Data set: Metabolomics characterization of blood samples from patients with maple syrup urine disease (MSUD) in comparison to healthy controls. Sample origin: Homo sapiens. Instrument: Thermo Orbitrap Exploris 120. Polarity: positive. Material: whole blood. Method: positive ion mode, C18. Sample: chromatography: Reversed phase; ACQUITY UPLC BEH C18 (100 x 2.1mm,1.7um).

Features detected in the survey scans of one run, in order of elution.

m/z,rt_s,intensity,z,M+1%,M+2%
244.2137,383,1.2e6,-,-,-
89.0600,383,8.5e5,-,-,-
512.4145,383,2.4e6,-,-,-
324.2890,383,2.0e6,-,-,-
468.3881,383,1.8e6,-,-,-
240.2319,384,9.4e6,1,15,-
516.2928,384,3.6e6,-,-,-
282.2969,384,3.0e6,-,-,-
508.3381,384,2.1e6,-,-,-
465.3083,384,2.1e6,-,-,-
746.6043,384,1.5e6,-,-,-
243.2103,384,4.3e6,-,-,-
134.0712,384,3.9e6,-,-,-
429.3175,384,3.2e6,-,-,-
338.3409,384,2.9e6,-,-,-
266.2472,384,2.8e6,-,-,-
371.1620,384,2.3e6,-,-,-
336.3252,384,2.2e6,-,-,-
424.2813,384,1.7e6,-,-,-
222.1850,384,1.4e6,-,-,-
352.3200,384,1.3e6,-,-,-
157.1222,384,1.3e6,-,-,-
217.1044,384,1.3e6,-,-,-
159.1166,384,1.1e6,-,-,-
469.2913,385,2.7e6,-,-,-
476.2738,385,2.7e6,-,-,-
298.2219,385,1.9e6,-,-,-
570.4557,385,1.9e6,-,-,-
425.2858,385,1.0e6,-,-,-
454.2916,385,8.9e6,1,25,-
339.2887,385,7.4e6,-,-,-
407.2759,385,6.9e6,1,18,-
502.2898,385,6.8e6,-,-,-
780.5525,385,6.0e6,1,58,-
281.1954,385,3.9e6,-,-,-
385.2920,385,3.8e6,-,-,-
303.2312,385,2.7e6,-,-,-
102.1093,385,1.9e6,-,-,-
107.9670,385,1.9e6,-,-,-
526.4296,385,1.8e6,-,-,-
